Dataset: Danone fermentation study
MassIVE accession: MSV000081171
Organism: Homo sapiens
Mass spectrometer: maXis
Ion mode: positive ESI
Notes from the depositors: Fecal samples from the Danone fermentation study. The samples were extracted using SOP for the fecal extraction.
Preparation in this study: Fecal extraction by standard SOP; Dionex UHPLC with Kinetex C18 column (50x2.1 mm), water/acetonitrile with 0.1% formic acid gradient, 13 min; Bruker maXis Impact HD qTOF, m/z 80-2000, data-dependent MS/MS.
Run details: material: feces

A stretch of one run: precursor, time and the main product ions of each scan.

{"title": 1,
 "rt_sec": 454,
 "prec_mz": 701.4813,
 "mz": [701.4866, 226.9490, 184.0727, 698.4952, 365.1360, 698.5334, 260.8896, 180.9166, 334.2128, 216.9203, 229.0396, 697.9546, 336.3303, 357.0258],
 "intensity": [100, 22, 13, 8, 8, 5, 5, 4, 4, 4, 4, 4, 4, 3]}

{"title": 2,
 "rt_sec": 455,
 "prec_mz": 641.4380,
 "mz": [641.4343, 638.9608, 101.0943, 117.0889, 639.4370, 215.1463, 175.1310, 630.4708, 615.2656, 638.4175, 164.9316, 325.2809, 325.2078, 158.9632],
 "intensity": [100, 6, 6, 5, 5, 4, 4, 3, 3, 3, 3, 2, 2, 2]}

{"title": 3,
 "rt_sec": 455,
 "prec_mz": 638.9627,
 "mz": [117.0897, 630.4461, 637.4229, 177.0530, 305.1624, 198.1426, 90.9781, 432.8770, 590.3429, 215.0997, 635.4953, 244.1562, 630.9474, 185.1251],
 "intensity": [100, 47, 47, 45, 44, 42, 41, 40, 40, 38, 38, 34, 32, 31]}

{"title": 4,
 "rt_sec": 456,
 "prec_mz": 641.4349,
 "mz": [641.4354, 117.0913, 638.9603, 175.1331, 273.1839, 186.9114, 226.9524, 244.1625, 638.6103, 325.1994, 186.1221, 337.1101, 630.9532, 639.0121],
 "intensity": [100, 5, 3, 2, 2, 2, 2, 2, 2, 2, 2, 2, 1, 1]}

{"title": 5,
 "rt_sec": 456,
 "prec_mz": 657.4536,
 "mz": [657.4486, 299.0414, 479.3329, 635.3165, 283.2679, 213.1054, 411.2752, 342.0808, 614.8776, 654.7280, 341.2273, 135.1161, 401.2993, 614.2899],
 "intensity": [100, 11, 10, 9, 8, 8, 8, 8, 8, 7, 7, 7, 7, 7]}

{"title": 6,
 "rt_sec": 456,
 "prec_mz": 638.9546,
 "mz": [638.9470, 337.0985, 117.0930, 265.2308, 200.9565, 233.1852, 176.1428, 505.3355, 604.4254, 630.4421, 175.1202, 215.1441, 235.1440, 175.1479],
 "intensity": [100, 95, 74, 69, 68, 68, 52, 51, 51, 49, 48, 48, 45, 43]}

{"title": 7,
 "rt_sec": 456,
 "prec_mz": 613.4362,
 "mz": [613.4285, 611.4050, 611.9149, 216.9225, 198.9835, 542.2904, 472.3714, 83.0854, 561.8727, 610.0481, 611.6931, 164.9159, 311.2814, 610.9309],
 "intensity": [100, 14, 6, 4, 4, 4, 3, 3, 3, 3, 3, 3, 3, 3]}

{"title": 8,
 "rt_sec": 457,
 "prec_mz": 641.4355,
 "mz": [641.4362, 638.9554, 175.1297, 117.0906, 639.4083, 505.3403, 167.1080, 639.4620, 389.2328, 233.1768, 638.4536, 639.5166, 630.4364, 638.5775],
 "intensity": [100, 5, 3, 3, 3, 2, 2, 1, 1, 1, 1, 1, 1, 1]}

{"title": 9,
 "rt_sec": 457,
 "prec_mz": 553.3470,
 "mz": [553.3488, 550.6298, 537.4318, 87.0443, 551.3658, 530.8428, 279.1531, 519.3311, 550.4128, 221.0737, 88.0462, 139.0728, 287.6875, 427.2694],
 "intensity": [100, 36, 13, 12, 12, 11, 10, 9, 9, 9, 8, 8, 7, 7]}

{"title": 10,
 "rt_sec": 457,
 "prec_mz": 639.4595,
 "mz": [630.9459, 639.4614, 117.0909, 214.1251, 175.1324, 365.1373, 302.2097, 389.2643, 325.2105, 389.1919, 503.2772, 215.1421, 302.1683, 242.1866],
 "intensity": [100, 97, 57, 43, 41, 39, 38, 37, 34, 34, 34, 32, 32, 31]}

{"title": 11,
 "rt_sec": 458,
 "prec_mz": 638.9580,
 "mz": [175.1301, 638.9572, 226.9530, 637.3677, 215.1412, 117.0919, 186.1310, 630.4671, 634.5328, 273.1890, 251.1265, 244.1686, 563.4199, 386.8766],
 "intensity": [100, 67, 65, 64, 58, 54, 52, 44, 35, 34, 33, 31, 31, 30]}

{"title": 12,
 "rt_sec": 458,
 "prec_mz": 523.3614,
 "mz": [523.3584, 521.3480, 521.2994, 487.4240, 390.8460, 254.8934, 238.1021, 128.9485, 212.0939, 217.0863, 221.1606, 521.3849, 385.2301, 520.1609],
 "intensity": [100, 19, 15, 10, 9, 8, 8, 7, 7, 7, 7, 7, 7, 7]}

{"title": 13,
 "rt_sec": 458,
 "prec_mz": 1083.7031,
 "mz": [1083.7032, 1037.6981, 1080.7821, 142.9514, 737.0042, 1021.5252, 226.9581, 971.6821, 1081.9639, 319.1249, 981.6853, 1081.7804, 410.8586, 749.5059],
 "intensity": [100, 11, 5, 3, 3, 3, 3, 3, 3, 3, 3, 3, 3, 3]}

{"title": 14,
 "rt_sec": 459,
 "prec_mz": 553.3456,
 "mz": [553.3458, 550.6453, 551.3194, 551.3777, 550.5744, 177.0581, 551.6467, 290.9472, 551.4219, 229.1389, 533.8539, 365.1269, 149.0936, 400.2373],
 "intensity": [100, 19, 12, 10, 7, 7, 6, 6, 6, 5, 5, 5, 5, 5]}

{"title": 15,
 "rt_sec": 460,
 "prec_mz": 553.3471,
 "mz": [553.3431, 550.6246, 551.3782, 551.3349, 87.0430, 550.7375, 135.1168, 229.1472, 209.1146, 287.1832, 121.0998, 476.3455, 496.3530, 207.1147],
 "intensity": [100, 12, 11, 8, 7, 5, 5, 5, 4, 4, 4, 4, 4, 4]}

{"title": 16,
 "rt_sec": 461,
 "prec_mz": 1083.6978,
 "mz": [1083.7068, 992.7256, 597.1760, 1081.7339, 656.9585, 337.1038, 343.2072, 1037.6943, 327.2319, 1039.7408, 158.9672, 243.9404, 510.0233, 1080.6353],
 "intensity": [100, 11, 9, 9, 9, 8, 8, 8, 8, 8, 7, 7, 7, 7]}

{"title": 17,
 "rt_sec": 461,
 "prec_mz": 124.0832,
 "mz": [124.0867, 83.0601],
 "intensity": [100, 9]}

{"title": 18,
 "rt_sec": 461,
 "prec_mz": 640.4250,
 "mz": [640.4229, 337.1045, 638.4035, 273.1983, 305.1689, 181.0513, 283.2612, 273.1689, 243.1642, 637.9442, 637.3925, 390.2628, 111.0844, 480.8116],
 "intensity": [100, 55, 43, 39, 34, 31, 31, 30, 29, 29, 28, 27, 26, 26]}

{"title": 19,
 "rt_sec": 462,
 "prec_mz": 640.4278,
 "mz": [640.4271, 274.1672, 552.3103, 604.4597, 217.0463, 117.0958, 434.8372, 273.1936, 198.9643, 434.3018, 437.0623, 638.3032, 199.0921, 503.3160],
 "intensity": [100, 12, 12, 11, 11, 10, 10, 9, 9, 9, 9, 9, 9, 9]}

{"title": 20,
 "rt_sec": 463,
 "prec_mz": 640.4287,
 "mz": [640.4258, 273.7044, 322.8903, 117.0930, 182.0880, 301.0027, 305.1518, 501.3166, 629.9398, 604.8870, 637.4405, 486.9493, 637.9109, 128.9528],
 "intensity": [100, 13, 13, 13, 11, 11, 11, 11, 9, 9, 9, 8, 8, 7]}

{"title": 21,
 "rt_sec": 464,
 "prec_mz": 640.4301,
 "mz": [640.4299, 637.4382, 216.9216, 115.0761, 254.9091, 305.1588, 325.1939, 637.8617, 157.0983, 322.2227, 233.1731, 468.3351, 161.0816, 226.9530],
 "intensity": [100, 21, 12, 12, 12, 12, 12, 10, 9, 9, 9, 9, 8, 8]}

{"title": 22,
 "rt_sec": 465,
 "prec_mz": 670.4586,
 "mz": [670.4554, 667.4952, 667.1205, 184.8876, 313.1981, 668.4406, 388.9380, 585.9629, 244.1606, 545.3994, 428.2473, 640.3940, 641.1432, 220.1526],
 "intensity": [100, 12, 8, 8, 7, 6, 6, 6, 6, 6, 5, 5, 5, 5]}

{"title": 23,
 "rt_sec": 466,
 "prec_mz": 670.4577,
 "mz": [670.4586, 117.0896, 175.1328, 667.9783, 668.0142, 668.4938, 667.7648, 587.4119, 203.1272, 289.1523, 667.5187, 128.9475, 251.2389, 667.3850],
 "intensity": [100, 9, 5, 4, 3, 3, 2, 2, 2, 2, 2, 2, 2, 2]}

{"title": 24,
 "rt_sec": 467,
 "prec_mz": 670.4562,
 "mz": [670.4562, 668.4727, 667.9866, 117.0897, 186.1287, 659.4646, 668.5652, 226.9522, 668.0624, 177.1458, 492.8382, 668.3243, 606.2990, 244.1750],
 "intensity": [100, 3, 3, 3, 2, 2, 2, 2, 2, 2, 2, 2, 2, 2]}

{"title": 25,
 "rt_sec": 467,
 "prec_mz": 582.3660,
 "mz": [582.3720, 87.0428, 580.3941, 159.1031, 229.1350, 200.1233, 337.1068, 81.0312, 545.8633, 117.0917, 397.3703, 88.0447, 252.1560, 579.3787],
 "intensity": [100, 16, 9, 8, 8, 7, 7, 6, 6, 6, 6, 6, 6, 6]}

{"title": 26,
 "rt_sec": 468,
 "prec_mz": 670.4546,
 "mz": [670.4581, 117.0912, 175.1347, 668.4941, 226.9525, 186.1281, 667.9833, 215.1424, 668.4193, 302.2080, 157.1013, 667.5120, 192.9287, 667.8746],
 "intensity": [100, 4, 3, 3, 2, 2, 2, 1, 1, 1, 1, 1, 1, 1]}

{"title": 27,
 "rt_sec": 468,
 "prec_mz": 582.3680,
 "mz": [582.3698, 87.0444, 559.3722, 580.3966, 184.8877, 203.1284, 559.2970, 579.8866, 559.8799, 509.1500, 287.1937, 337.1128, 223.8766, 223.1789],
 "intensity": [100, 7, 5, 5, 5, 5, 5, 5, 4, 4, 4, 4, 4, 3]}

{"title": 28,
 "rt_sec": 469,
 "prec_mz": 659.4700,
 "mz": [117.0911, 175.1307, 186.1201, 656.4261, 118.0969, 273.1878, 505.3364, 244.1671, 157.1232, 226.9541, 115.0784, 291.2184, 305.1623, 233.1686],
 "intensity": [100, 33, 29, 26, 23, 23, 22, 22, 21, 19, 14, 14, 13, 13]}

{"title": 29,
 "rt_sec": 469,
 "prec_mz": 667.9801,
 "mz": [117.0916, 667.9858, 597.4247, 665.4281, 337.1031, 90.9797, 215.1472, 175.1296, 321.2438, 311.2898, 158.1018, 226.9526, 101.0936, 214.1409],
 "intensity": [100, 55, 47, 34, 33, 31, 27, 26, 26, 25, 23, 22, 21, 20]}

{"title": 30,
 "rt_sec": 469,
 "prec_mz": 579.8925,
 "mz": [87.0469, 184.8889, 537.3470, 90.9899, 579.8979, 495.3177, 406.2227, 545.8795, 245.1492, 141.0934, 81.0377, 559.3563, 490.0384, 268.8341],
 "intensity": [100, 74, 69, 54, 54, 53, 49, 49, 47, 46, 43, 43, 41, 39]}

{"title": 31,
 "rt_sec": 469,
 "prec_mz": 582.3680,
 "mz": [582.3694, 87.0463, 579.9119, 258.1687, 579.4037, 580.3931, 579.8823, 229.1384, 559.3602, 335.0012, 560.3718, 203.1310, 458.2887, 559.8740],
 "intensity": [100, 7, 5, 5, 5, 4, 4, 4, 4, 3, 3, 3, 3, 2]}

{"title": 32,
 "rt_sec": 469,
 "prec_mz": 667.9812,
 "mz": [244.1697, 81.0309, 667.9731, 273.1974, 175.1363, 445.2975, 282.1720, 620.8943, 366.9086, 447.2875, 665.9208, 666.3600, 372.2768, 461.2936],
 "intensity": [100, 81, 80, 78, 56, 37, 36, 36, 34, 34, 34, 33, 31, 31]}

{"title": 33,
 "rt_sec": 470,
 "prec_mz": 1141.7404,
 "mz": [1141.7542, 1054.8761, 1096.7567, 565.4539, 1137.7856, 1095.7803, 1099.3730, 226.9489, 587.4124, 594.8459, 801.5660, 1138.7758, 853.8141, 915.7960],
 "intensity": [100, 7, 7, 6, 6, 6, 6, 6, 5, 5, 5, 5, 5, 5]}

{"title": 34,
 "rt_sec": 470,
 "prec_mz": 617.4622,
 "mz": [617.4606, 615.4465, 614.4231, 128.9523, 337.1111, 117.0908, 582.3614, 615.5720, 88.0482, 345.1685, 351.7616, 383.3312, 377.2349, 245.1801],
 "intensity": [100, 13, 12, 12, 12, 10, 10, 8, 7, 7, 6, 6, 6, 6]}

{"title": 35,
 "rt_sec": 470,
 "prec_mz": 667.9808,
 "mz": [117.0939, 186.1256, 666.4385, 273.1918, 665.4681, 158.9659, 662.6594, 209.9753, 665.4188, 651.3804, 186.9063, 215.1523, 663.0765, 233.1745],
 "intensity": [100, 86, 73, 64, 61, 57, 52, 51, 49, 48, 47, 47, 45, 44]}

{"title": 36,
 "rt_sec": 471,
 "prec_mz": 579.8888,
 "mz": [87.0423, 559.8922, 229.1403, 142.9483, 530.0521, 577.4349, 486.8011, 159.9680, 164.9297, 165.1338, 184.8928, 213.1201, 576.8541, 287.1768],
 "intensity": [100, 44, 43, 31, 31, 31, 29, 28, 28, 27, 27, 27, 26, 25]}

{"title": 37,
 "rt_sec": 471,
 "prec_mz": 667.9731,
 "mz": [665.4458, 226.9502, 408.4069, 117.0776, 216.9246, 158.9628, 90.9765, 666.4277, 175.1383, 176.1419, 667.9686, 665.0532, 650.7500, 164.9371],
 "intensity": [100, 58, 49, 47, 46, 45, 43, 41, 35, 35, 34, 33, 32, 31]}

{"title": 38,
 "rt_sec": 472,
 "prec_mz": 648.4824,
 "mz": [337.1046, 338.1089, 233.1761, 117.0976, 646.4498, 151.0745],
 "intensity": [100, 15, 10, 7, 7, 4]}

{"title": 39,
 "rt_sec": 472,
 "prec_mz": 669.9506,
 "mz": [669.9516, 226.9517, 117.0907, 311.2971, 667.9850, 666.9736, 667.4102, 244.1640, 337.1033, 667.5234, 356.9947, 659.4749, 543.2252, 645.2550],
 "intensity": [100, 36, 34, 29, 29, 26, 25, 23, 20, 18, 18, 17, 16, 15]}

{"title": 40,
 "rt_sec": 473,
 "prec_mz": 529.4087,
 "mz": [529.4100, 448.5256, 493.2599, 226.9530, 418.8258, 511.3708, 189.0168, 289.9230, 145.0907, 204.9218, 526.9696, 128.9484, 432.1373, 480.8327],
 "intensity": [100, 6, 5, 5, 4, 4, 4, 4, 4, 4, 3, 3, 3, 3]}

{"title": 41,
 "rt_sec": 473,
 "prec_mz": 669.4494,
 "mz": [669.4592, 175.1349, 242.1608, 337.1047, 226.9531, 557.8181, 667.0870, 262.2601, 281.2254, 666.4308, 657.8409, 537.3787, 666.7642, 171.9807],
 "intensity": [100, 31, 24, 24, 23, 21, 21, 20, 19, 19, 18, 18, 18, 17]}

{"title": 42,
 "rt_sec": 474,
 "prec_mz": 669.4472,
 "mz": [669.4444, 117.0961, 666.4276, 667.4769, 273.1813, 667.4446, 264.9278, 232.9861, 311.1873, 326.2379, 331.2310, 320.6759, 368.8609, 449.2084],
 "intensity": [100, 18, 17, 14, 14, 13, 12, 10, 10, 10, 10, 10, 10, 9]}

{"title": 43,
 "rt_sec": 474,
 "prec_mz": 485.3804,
 "mz": [485.3790, 186.9076, 158.9662, 427.3394, 167.1707, 359.0236, 191.1118, 218.9111, 311.1328, 396.8419, 482.4247, 264.8572, 483.8119, 190.9705],
 "intensity": [100, 14, 10, 9, 8, 7, 7, 7, 7, 7, 7, 7, 7, 6]}

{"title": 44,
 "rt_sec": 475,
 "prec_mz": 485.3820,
 "mz": [485.3799, 483.3336, 483.2569, 216.9190, 409.2245, 158.9648, 280.2309, 310.8221, 482.7139, 239.1667, 271.0181, 423.0717, 481.9682, 483.8250],
 "intensity": [100, 11, 9, 8, 8, 6, 6, 6, 6, 5, 5, 5, 5, 5]}

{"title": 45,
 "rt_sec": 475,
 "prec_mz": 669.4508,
 "mz": [669.4489, 666.9294, 519.7549, 666.6285, 215.0241, 667.6107, 667.7532, 667.4703, 259.0703, 87.0453, 420.8847, 476.8469, 186.0852, 331.2030],
 "intensity": [100, 9, 9, 8, 8, 8, 7, 7, 6, 6, 6, 5, 5, 5]}

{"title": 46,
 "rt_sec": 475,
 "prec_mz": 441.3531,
 "mz": [441.3547, 438.5048, 439.5068, 439.3188, 421.9004, 118.1493, 280.7726, 425.3484, 138.0550, 184.8919, 188.9148, 439.2229, 87.0487, 163.9173],
 "intensity": [100, 61, 41, 17, 13, 11, 11, 11, 10, 10, 9, 9, 9, 9]}

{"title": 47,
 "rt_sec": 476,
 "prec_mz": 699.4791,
 "mz": [699.4746, 337.1112, 90.9757, 226.9509, 430.9107, 540.4631, 695.5303, 390.8675, 186.9092, 323.2762, 165.0510, 697.4792, 423.1889, 158.9633],
 "intensity": [100, 21, 13, 11, 10, 8, 7, 7, 7, 7, 7, 7, 7, 6]}

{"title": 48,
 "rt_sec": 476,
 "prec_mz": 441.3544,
 "mz": [441.3515, 438.5030, 439.5045, 109.1029, 425.3365, 334.8387, 104.0349, 199.0957, 375.2807, 108.0070, 256.9549, 370.9338, 378.7326, 101.0740],
 "intensity": [100, 67, 32, 9, 8, 8, 7, 7, 7, 6, 6, 5, 5, 5]}

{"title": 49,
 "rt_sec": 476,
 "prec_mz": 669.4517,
 "mz": [669.4594, 329.1906, 623.6121, 667.3863, 667.4602, 140.0749, 353.0948, 294.1178, 337.1018, 243.1602, 281.9472, 620.8492, 355.1833, 633.4237],
 "intensity": [100, 15, 14, 14, 12, 11, 11, 11, 11, 10, 10, 10, 9, 9]}

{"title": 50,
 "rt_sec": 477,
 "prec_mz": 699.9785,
 "mz": [699.9796, 226.9497, 430.9185, 696.9844, 697.4930, 406.2376, 698.4764, 362.9406, 611.4139, 306.2820, 494.7470, 698.0039, 158.9624, 697.6470],
 "intensity": [100, 10, 9, 9, 9, 6, 6, 6, 5, 4, 4, 4, 4, 4]}

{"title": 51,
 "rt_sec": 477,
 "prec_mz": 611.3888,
 "mz": [611.3906, 609.4183, 87.0452, 90.9791, 173.0839, 200.9540, 158.9675, 151.0012, 316.2112, 101.0687, 261.1676, 338.1013, 435.3386, 298.0508],
 "intensity": [100, 16, 11, 9, 7, 7, 6, 6, 6, 5, 4, 4, 4, 4]}

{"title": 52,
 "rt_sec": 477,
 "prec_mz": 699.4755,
 "mz": [699.4794, 696.9995, 697.4910, 337.1085, 117.0906, 226.9497, 430.9124, 175.1335, 688.9872, 186.1246, 215.1368, 362.9291, 582.5504, 663.0084],
 "intensity": [100, 7, 5, 4, 4, 4, 3, 3, 2, 2, 2, 2, 2, 1]}

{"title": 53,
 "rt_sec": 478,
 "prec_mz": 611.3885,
 "mz": [611.3915, 87.0445, 609.4105, 608.9116, 316.7252, 200.9551, 591.3736, 90.9772, 235.1025, 337.0996, 426.3582, 588.3884, 609.7203, 582.8759],
 "intensity": [100, 12, 9, 6, 5, 5, 3, 3, 3, 3, 3, 3, 3, 3]}

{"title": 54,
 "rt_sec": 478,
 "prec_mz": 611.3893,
 "mz": [611.3885, 87.0444, 588.3826, 609.4166, 608.9017, 336.9358, 200.1219, 608.3970, 200.9494, 459.1359, 459.3291, 399.2239, 609.3619, 261.1743],
 "intensity": [100, 15, 6, 5, 5, 4, 4, 3, 2, 2, 2, 2, 2, 2]}

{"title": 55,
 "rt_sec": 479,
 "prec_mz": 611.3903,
 "mz": [611.3917, 609.4170, 588.3843, 87.0436, 229.1428, 608.9071, 336.9333, 588.8881, 287.1906, 608.0388, 226.9482, 145.0813, 274.9349, 407.0228],
 "intensity": [100, 9, 8, 8, 6, 4, 4, 4, 4, 3, 2, 2, 2, 2]}

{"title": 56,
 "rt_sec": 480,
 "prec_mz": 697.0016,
 "mz": [697.0035, 117.0926, 291.2192, 360.2468, 233.1733, 389.2743, 273.1905, 101.0941, 366.1207, 693.4741, 590.4047, 688.4888, 365.1428, 157.0981],
 "intensity": [100, 84, 42, 40, 36, 35, 34, 32, 27, 27, 25, 24, 23, 20]}

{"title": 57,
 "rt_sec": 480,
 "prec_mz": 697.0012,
 "mz": [117.0911, 697.0015, 337.1104, 430.9597, 505.3293, 233.1801, 244.1691, 659.7676, 694.4879, 226.9482, 688.4807, 347.1896, 200.9723, 422.9509],
 "intensity": [100, 79, 78, 61, 48, 44, 38, 38, 35, 31, 31, 28, 26, 26]}

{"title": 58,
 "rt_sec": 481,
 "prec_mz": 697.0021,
 "mz": [696.9961, 561.3668, 329.1925, 621.4085, 389.2553, 505.3328, 184.8874, 186.1213, 447.2930, 157.1196, 218.9107, 693.4572, 401.3685, 337.1059],
 "intensity": [100, 35, 32, 32, 32, 32, 31, 31, 29, 28, 26, 25, 25, 23]}

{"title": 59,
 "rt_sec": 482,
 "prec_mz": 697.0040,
 "mz": [244.1641, 697.0110, 337.1050, 505.3425, 139.0759, 694.4570, 387.2543, 134.0941, 622.4249, 331.2194, 390.2654, 118.0954, 521.7415, 343.2336],
 "intensity": [100, 91, 84, 65, 62, 59, 58, 50, 47, 44, 44, 43, 43, 42]}

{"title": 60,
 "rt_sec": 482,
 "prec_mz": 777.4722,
 "mz": [337.1068, 338.1091, 226.9489, 158.9654, 773.5629, 775.5536, 775.5092, 322.8842, 773.7371, 434.8667, 459.3297, 658.3027, 520.5241, 708.4011],
 "intensity": [100, 30, 14, 13, 11, 10, 10, 9, 9, 8, 8, 8, 7, 7]}

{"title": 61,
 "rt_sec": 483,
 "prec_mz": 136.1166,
 "mz": [121.0896, 110.8425, 120.0788, 123.0714],
 "intensity": [100, 22, 17, 15]}

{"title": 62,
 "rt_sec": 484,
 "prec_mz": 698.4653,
 "mz": [698.4687, 226.9527, 362.9257, 186.1191, 430.9103, 117.0902, 387.2409, 337.1014, 696.9600, 302.2037, 175.1321, 273.1835, 696.5065, 125.0944],
 "intensity": [100, 22, 15, 13, 13, 10, 10, 10, 10, 10, 10, 10, 9, 9]}

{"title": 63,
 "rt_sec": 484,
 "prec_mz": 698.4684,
 "mz": [698.4711, 337.1122, 175.1328, 389.2635, 233.1712, 226.9538, 117.0872, 81.0316, 362.9272, 692.0515, 272.1818, 269.8689, 306.2966, 315.2002],
 "intensity": [100, 16, 10, 10, 9, 9, 8, 8, 7, 7, 6, 6, 5, 5]}

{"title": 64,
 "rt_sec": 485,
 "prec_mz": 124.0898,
 "mz": [124.0862, 123.0921, 123.9621, 124.1148, 123.0637],
 "intensity": [100, 16, 8, 3, 3]}

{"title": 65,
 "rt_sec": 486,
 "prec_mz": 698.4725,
 "mz": [698.4710, 226.9561, 158.9631, 664.4203, 638.3748, 696.3617, 215.1450, 362.8607, 214.1079, 285.2092, 695.4555, 272.1742, 302.1954, 637.3525],
 "intensity": [100, 28, 14, 12, 11, 10, 10, 10, 9, 9, 8, 7, 7, 7]}

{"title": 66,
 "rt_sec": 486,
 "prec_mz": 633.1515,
 "mz": [633.1484, 226.9517, 631.4087, 362.9255, 475.4637, 602.3575, 430.9191, 75.0427, 363.9341, 423.2958, 573.3607, 184.8714, 81.0321, 465.7240],
 "intensity": [100, 63, 48, 34, 29, 26, 23, 19, 19, 19, 19, 18, 17, 17]}

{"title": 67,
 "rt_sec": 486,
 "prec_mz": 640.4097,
 "mz": [640.4122, 637.3732, 638.3698, 638.4382, 221.0038, 637.2375, 443.3403, 116.9906, 200.9535, 203.1285, 540.3876, 259.1730, 459.3762, 142.9368],
 "intensity": [100, 57, 25, 6, 4, 4, 4, 3, 3, 3, 3, 3, 3, 3]}

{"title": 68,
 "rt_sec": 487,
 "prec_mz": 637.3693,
 "mz": [637.3682, 87.0433, 329.2474, 226.9527, 617.4175, 362.9254, 430.9140, 337.1072, 635.1513, 617.8996, 116.9951, 261.1530, 209.0575, 330.2444],
 "intensity": [100, 15, 11, 9, 8, 7, 6, 6, 6, 6, 5, 5, 5, 5]}

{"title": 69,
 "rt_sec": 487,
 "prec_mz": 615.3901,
 "mz": [615.3902, 612.4083, 329.2444, 87.0433, 613.4771, 117.0947, 597.7126, 611.9001, 538.2587, 612.8782, 233.1750, 199.0157, 410.3526, 220.1105],
 "intensity": [100, 39, 23, 23, 21, 19, 14, 13, 11, 10, 9, 9, 9, 8]}

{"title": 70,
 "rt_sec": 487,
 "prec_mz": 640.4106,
 "mz": [640.4112, 637.3716, 87.0438, 638.3699, 637.9344, 638.4415, 637.2933, 186.9169, 325.2914, 313.1938, 325.1965, 131.0583, 316.1550, 258.1767],
 "intensity": [100, 26, 13, 12, 8, 7, 3, 3, 3, 2, 2, 2, 2, 2]}

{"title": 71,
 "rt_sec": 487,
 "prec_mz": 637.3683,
 "mz": [637.3665, 87.0439, 337.1041, 158.9633, 226.9468, 617.9072, 617.4028, 417.2440, 430.9178, 229.1467, 90.9775, 365.1388, 258.1617, 618.4464],
 "intensity": [100, 74, 20, 19, 19, 17, 16, 14, 14, 13, 12, 12, 11, 9]}

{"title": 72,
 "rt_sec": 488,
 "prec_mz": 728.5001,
 "mz": [728.4998, 724.6234, 725.5910, 186.1236, 725.4952, 685.4252, 87.0429, 726.0238, 725.4288, 117.0902, 726.5399, 686.4582, 226.1217, 575.0255],
 "intensity": [100, 9, 8, 5, 5, 5, 5, 4, 3, 3, 3, 3, 3, 3]}

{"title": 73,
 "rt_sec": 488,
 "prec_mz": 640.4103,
 "mz": [640.4097, 637.9386, 87.0451, 638.4312, 637.3792, 617.4027, 638.3703, 229.1460, 203.1255, 200.1224, 487.3118, 226.9495, 617.8983, 258.1614],
 "intensity": [100, 12, 10, 9, 6, 5, 4, 4, 3, 2, 2, 2, 2, 2]}

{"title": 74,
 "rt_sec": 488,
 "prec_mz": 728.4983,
 "mz": [728.5000, 726.5196, 724.6085, 726.0108, 117.0900, 725.6167, 685.4391, 724.4691, 215.1520, 184.8903, 226.9535, 273.1903, 360.2507, 725.5085],
 "intensity": [100, 9, 7, 7, 4, 4, 3, 3, 3, 3, 2, 2, 2, 2]}

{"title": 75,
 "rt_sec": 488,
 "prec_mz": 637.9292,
 "mz": [637.9355, 87.0435, 617.4083, 226.9529, 203.1292, 337.1053, 362.9232, 617.9183, 430.9153, 158.9667, 635.4178, 229.1463, 634.3112, 635.1745],
 "intensity": [100, 75, 49, 41, 38, 38, 36, 33, 32, 27, 25, 22, 21, 21]}

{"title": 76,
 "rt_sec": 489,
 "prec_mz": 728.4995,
 "mz": [728.4993, 726.0237, 726.5269, 226.9503, 273.1903, 117.0894, 724.6014, 175.1337, 725.6082, 724.9634, 215.1491, 725.4855, 233.1763, 365.1439],
 "intensity": [100, 7, 7, 4, 2, 2, 2, 2, 1, 1, 1, 1, 1, 1]}

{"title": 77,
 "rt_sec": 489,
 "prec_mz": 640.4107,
 "mz": [640.4081, 87.0452, 638.4370, 637.3699, 229.1488, 200.1239, 637.9327, 325.1964, 382.3558, 603.9391, 258.1629, 316.7000, 638.6016, 638.5574],
 "intensity": [100, 13, 12, 5, 5, 4, 3, 3, 2, 2, 2, 2, 2, 2]}

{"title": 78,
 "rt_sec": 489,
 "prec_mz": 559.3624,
 "mz": [559.3676, 226.9589, 557.3979, 524.8724, 556.8868, 143.8969, 82.9479, 470.7095, 491.0091, 99.0805, 157.1208, 200.9530, 217.9422, 180.1096],
 "intensity": [100, 23, 11, 10, 8, 8, 7, 7, 7, 7, 7, 6, 6, 6]}

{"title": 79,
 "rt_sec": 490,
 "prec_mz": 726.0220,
 "mz": [726.0157, 117.0892, 186.1234, 723.5944, 640.4280, 724.3994, 291.2174, 679.4727, 552.5391, 723.3747, 337.1055, 184.8886, 603.4075, 175.1306],
 "intensity": [100, 94, 79, 72, 48, 47, 44, 42, 40, 40, 39, 37, 36, 35]}

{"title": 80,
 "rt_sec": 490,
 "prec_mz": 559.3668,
 "mz": [559.3660, 557.0516, 206.1349, 557.3933, 412.2931, 90.9780, 226.9497, 516.3203, 245.0793, 182.1227, 156.9987, 235.1700, 556.5275, 354.8936],
 "intensity": [100, 10, 10, 10, 7, 7, 6, 6, 6, 6, 5, 5, 5, 5]}

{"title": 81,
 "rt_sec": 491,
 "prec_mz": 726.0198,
 "mz": [726.0130, 117.0935, 724.4658, 175.1308, 215.1428, 723.6025, 184.8880, 273.1871, 552.5425, 244.1691, 216.9205, 592.8100, 723.4506, 724.5145],
 "intensity": [100, 92, 76, 66, 52, 49, 45, 45, 41, 40, 38, 38, 31, 28]}

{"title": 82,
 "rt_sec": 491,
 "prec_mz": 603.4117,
 "mz": [603.4095, 175.1378, 568.3435, 337.0973, 200.9547, 601.4664, 451.3705, 585.5061, 365.1254, 162.9063, 400.8145, 592.3479, 575.9205, 601.2648],
 "intensity": [100, 10, 7, 6, 5, 5, 4, 4, 4, 4, 4, 4, 4, 3]}

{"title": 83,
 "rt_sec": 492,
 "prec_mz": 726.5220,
 "mz": [226.9478, 175.1288, 726.5267, 117.0914, 685.4221, 447.2957, 215.1449, 302.2144, 724.9675, 723.4957, 680.4598, 273.1848, 622.3971, 621.4210],
 "intensity": [100, 90, 82, 70, 62, 62, 60, 56, 48, 47, 45, 43, 40, 39]}

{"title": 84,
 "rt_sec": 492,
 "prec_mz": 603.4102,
 "mz": [603.4119, 162.9037, 329.2355, 157.1313, 263.2415, 100.1221, 81.0698, 213.1588, 336.9238, 406.0137, 601.3534, 592.9163, 601.3129, 235.1617],
 "intensity": [100, 7, 4, 4, 4, 4, 4, 4, 4, 4, 4, 3, 3, 3]}

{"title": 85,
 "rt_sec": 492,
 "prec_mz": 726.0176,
 "mz": [726.0223, 186.1267, 175.1319, 718.5229, 724.4789, 233.1751, 340.2235, 723.5436, 723.5839, 561.3508, 563.3776, 117.0900, 226.9527, 158.9658],
 "intensity": [100, 34, 30, 22, 22, 20, 19, 19, 18, 15, 13, 13, 13, 10]}

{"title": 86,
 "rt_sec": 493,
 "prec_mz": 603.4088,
 "mz": [603.4102, 601.4570, 128.9516, 601.3987, 157.1220, 371.2380, 337.1202, 483.3618, 225.1119, 182.8763, 492.3047, 81.0342, 233.1723, 338.1207],
 "intensity": [100, 15, 9, 9, 8, 7, 7, 7, 6, 6, 6, 5, 5, 5]}

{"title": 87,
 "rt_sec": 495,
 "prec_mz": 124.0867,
 "mz": [124.0875, 83.0606],
 "intensity": [100, 10]}

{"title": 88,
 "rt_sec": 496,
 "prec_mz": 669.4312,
 "mz": [669.4318, 599.4293, 667.4523, 600.4315, 666.9520, 621.4069, 87.0447, 90.9765, 601.4370, 200.1189, 646.4243, 258.1647, 622.4212, 647.4244],
 "intensity": [100, 27, 13, 12, 8, 7, 7, 4, 4, 4, 3, 3, 2, 2]}

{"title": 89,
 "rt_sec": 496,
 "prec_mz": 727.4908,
 "mz": [727.4893, 599.4229, 724.4612, 725.5197, 117.0903, 724.9740, 592.4254, 725.0174, 284.7237, 320.8613, 273.1871, 185.1243, 186.0665, 724.3995],
 "intensity": [100, 28, 14, 12, 8, 7, 7, 7, 5, 5, 5, 5, 5, 5]}

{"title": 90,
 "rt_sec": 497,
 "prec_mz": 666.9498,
 "mz": [599.4295, 666.9578, 87.0448, 646.9340, 600.4539, 600.4297, 621.4145, 646.4199, 90.9779, 200.1221, 665.4429, 664.4794, 663.4592, 184.8899],
 "intensity": [100, 64, 45, 33, 30, 29, 26, 25, 24, 23, 23, 16, 13, 13]}

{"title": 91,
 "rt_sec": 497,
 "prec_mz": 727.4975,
 "mz": [337.1051, 725.5176, 226.9537, 599.4366, 117.0861, 724.9712, 724.4697, 725.0132, 261.2161, 698.0126, 725.5784, 698.4456, 252.8801, 326.1813],
 "intensity": [100, 62, 59, 44, 39, 29, 28, 28, 26, 26, 26, 25, 23, 21]}
